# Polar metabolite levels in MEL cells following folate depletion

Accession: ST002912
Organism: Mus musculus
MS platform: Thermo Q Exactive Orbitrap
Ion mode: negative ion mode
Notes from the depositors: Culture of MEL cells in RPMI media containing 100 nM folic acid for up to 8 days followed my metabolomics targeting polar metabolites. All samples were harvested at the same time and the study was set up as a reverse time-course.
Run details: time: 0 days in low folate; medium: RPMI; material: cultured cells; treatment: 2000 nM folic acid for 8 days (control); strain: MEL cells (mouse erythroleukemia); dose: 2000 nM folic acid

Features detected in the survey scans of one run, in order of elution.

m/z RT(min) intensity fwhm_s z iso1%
91.022 8.39 7.3e4 69 - -
245.000 8.39 7.0e4 14 - -
166.023 8.39 6.1e4 62 - -
207.015 8.39 5.4e4 12 - -
131.018 8.39 4.9e4 46 - -
132.031 8.39 4.3e4 9 - -
169.087 8.39 3.1e4 12 - -
267.026 8.42 4.8e5 9 - -
76.970 8.42 4.1e5 80 - -
437.072 8.42 3.9e5 12 - -
409.045 8.42 2.3e5 30 - -
116.983 8.42 2.1e5 53 - -
195.052 8.42 1.6e5 14 - -
125.900 8.42 1.4e5 14 - -
170.994 8.42 1.4e5 23 - -
379.017 8.42 1.4e5 39 - -
128.983 8.42 1.3e5 28 - -
342.078 8.42 1.2e5 12 - -
257.042 8.42 1.1e5 12 - -
382.036 8.42 1.1e5 23 - -
406.045 8.42 9.3e4 28 - -
124.988 8.42 5.5e4 16 - -
449.070 8.42 4.7e4 9 - -
407.064 8.42 4.4e4 9 - -
185.155 8.42 2.9e4 16 - -
305.046 8.46 3.6e5 23 - -
285.537 8.46 2.3e5 16 - -
435.056 8.46 2.2e5 12 - -
181.072 8.46 1.7e5 14 - -
403.030 8.46 1.7e5 14 - -
392.037 8.46 9.1e4 12 - -
383.064 8.46 8.3e4 11 - -
157.012 8.46 8.2e4 9 - -
513.077 8.46 7.2e4 8 - -
357.069 8.50 5.3e5 11 - -
365.054 8.50 4.7e5 14 - -
136.864 8.50 3.2e5 55 - -
252.055 8.50 2.5e5 21 - -
363.039 8.50 2.0e5 14 - -
364.058 8.50 1.3e5 9 - -
